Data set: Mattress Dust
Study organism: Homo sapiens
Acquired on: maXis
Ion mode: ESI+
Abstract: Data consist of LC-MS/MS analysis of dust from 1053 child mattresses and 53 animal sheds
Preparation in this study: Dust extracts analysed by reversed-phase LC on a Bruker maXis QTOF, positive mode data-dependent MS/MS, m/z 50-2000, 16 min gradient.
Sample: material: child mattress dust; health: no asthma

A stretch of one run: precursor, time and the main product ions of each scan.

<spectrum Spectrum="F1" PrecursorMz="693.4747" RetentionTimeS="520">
<mz_values>693.475</mz_values>
<intensity_values>10000</intensity_values>
</spectrum>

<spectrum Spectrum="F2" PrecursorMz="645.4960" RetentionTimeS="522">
<mz_values>133.085 169.197 177.112 213.219 257.249 301.268</mz_values>
<intensity_values>10000 2771 9248 2639 3813 4790</intensity_values>
</spectrum>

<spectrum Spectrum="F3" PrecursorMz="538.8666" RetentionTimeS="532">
<mz_values>133.089 144.076 177.113 331.177 333.195 375.203</mz_values>
<intensity_values>5913 4824 10000 4397 5020 7158</intensity_values>
</spectrum>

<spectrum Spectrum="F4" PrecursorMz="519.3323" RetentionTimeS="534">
<mz_values>133.086 144.076 166.087 177.111 289.159 333.190 377.225 413.140 433.153 516.828 517.372 519.333</mz_values>
<intensity_values>964 987 496 1023 605 914 682 655 509 486 4065 10000</intensity_values>
</spectrum>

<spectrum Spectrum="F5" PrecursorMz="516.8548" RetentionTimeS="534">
<mz_values>133.086 144.075 166.088 177.113 188.105 333.188 377.217</mz_values>
<intensity_values>7773 9023 5039 4961 5781 10000 7070</intensity_values>
</spectrum>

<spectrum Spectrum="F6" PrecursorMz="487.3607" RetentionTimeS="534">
<mz_values>487.361</mz_values>
<intensity_values>10000</intensity_values>
</spectrum>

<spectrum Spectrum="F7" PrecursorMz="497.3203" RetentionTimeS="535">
<mz_values>133.084 144.077 177.107 289.159 333.188 494.819 497.320</mz_values>
<intensity_values>712 1002 521 869 1425 732 10000</intensity_values>
</spectrum>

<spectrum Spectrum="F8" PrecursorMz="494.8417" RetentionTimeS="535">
<mz_values>133.085 166.089 177.111 289.159 333.194 375.199 377.217</mz_values>
<intensity_values>7525 5608 10000 6740 6303 4784 6351</intensity_values>
</spectrum>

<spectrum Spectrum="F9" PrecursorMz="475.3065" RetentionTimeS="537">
<mz_values>133.086 177.113 289.163 333.194 377.214 473.346 475.306</mz_values>
<intensity_values>1153 703 746 616 793 2739 10000</intensity_values>
</spectrum>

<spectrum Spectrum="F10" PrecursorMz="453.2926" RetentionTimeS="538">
<mz_values>133.084 144.075 166.088 333.187 377.213 453.291</mz_values>
<intensity_values>1494 1508 737 1411 959 10000</intensity_values>
</spectrum>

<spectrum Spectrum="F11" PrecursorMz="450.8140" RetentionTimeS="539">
<mz_values>133.083 177.111</mz_values>
<intensity_values>9932 10000</intensity_values>
</spectrum>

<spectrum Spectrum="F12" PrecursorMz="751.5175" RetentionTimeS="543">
<mz_values>751.518</mz_values>
<intensity_values>10000</intensity_values>
</spectrum>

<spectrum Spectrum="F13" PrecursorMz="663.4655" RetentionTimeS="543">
<mz_values>663.463</mz_values>
<intensity_values>10000</intensity_values>
</spectrum>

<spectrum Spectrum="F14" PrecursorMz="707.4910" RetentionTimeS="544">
<mz_values>707.489</mz_values>
<intensity_values>10000</intensity_values>
</spectrum>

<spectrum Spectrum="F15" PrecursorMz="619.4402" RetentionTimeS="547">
<mz_values>618.648 619.440</mz_values>
<intensity_values>61 10000</intensity_values>
</spectrum>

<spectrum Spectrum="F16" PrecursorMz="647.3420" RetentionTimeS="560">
<mz_values>527.393 528.394 645.421 647.341</mz_values>
<intensity_values>642 195 218 10000</intensity_values>
</spectrum>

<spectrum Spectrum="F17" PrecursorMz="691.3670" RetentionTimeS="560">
<mz_values>571.413 691.367</mz_values>
<intensity_values>540 10000</intensity_values>
</spectrum>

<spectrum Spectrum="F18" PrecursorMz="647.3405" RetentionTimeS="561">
<mz_values>527.393 647.341</mz_values>
<intensity_values>525 10000</intensity_values>
</spectrum>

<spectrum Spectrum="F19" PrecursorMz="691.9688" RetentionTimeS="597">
<mz_values>133.086 144.077</mz_values>
<intensity_values>10000 8116</intensity_values>
</spectrum>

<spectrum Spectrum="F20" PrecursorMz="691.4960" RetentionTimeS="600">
<mz_values>691.497</mz_values>
<intensity_values>10000</intensity_values>
</spectrum>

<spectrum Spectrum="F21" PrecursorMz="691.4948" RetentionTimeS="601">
<mz_values>691.497</mz_values>
<intensity_values>10000</intensity_values>
</spectrum>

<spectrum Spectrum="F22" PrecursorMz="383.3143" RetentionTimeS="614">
<mz_values>214.248 383.315</mz_values>
<intensity_values>343 10000</intensity_values>
</spectrum>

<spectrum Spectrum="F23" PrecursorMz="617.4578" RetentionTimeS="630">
<mz_values>133.087 617.458</mz_values>
<intensity_values>257 10000</intensity_values>
</spectrum>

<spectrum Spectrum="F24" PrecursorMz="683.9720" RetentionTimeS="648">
<mz_values>133.085 144.076 166.090 177.112 188.101 377.215</mz_values>
<intensity_values>10000 5972 5908 5469 4463 4128</intensity_values>
</spectrum>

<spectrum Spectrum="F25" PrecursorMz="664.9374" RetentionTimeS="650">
<mz_values>144.074 166.090 188.099 421.237 664.938</mz_values>
<intensity_values>807 1391 889 902 10000</intensity_values>
</spectrum>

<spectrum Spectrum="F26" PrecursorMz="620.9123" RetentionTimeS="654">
<mz_values>144.074 166.087 620.911</mz_values>
<intensity_values>924 667 10000</intensity_values>
</spectrum>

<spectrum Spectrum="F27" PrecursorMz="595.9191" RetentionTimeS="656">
<mz_values>133.085 144.077 166.093 177.114 210.113 221.139 269.242 283.266 297.275 421.237</mz_values>
<intensity_values>10000 4739 5200 8408 4768 5317 5146 7427 3669 5200</intensity_values>
</spectrum>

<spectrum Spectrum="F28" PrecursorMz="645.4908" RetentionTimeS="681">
<mz_values>645.491</mz_values>
<intensity_values>10000</intensity_values>
</spectrum>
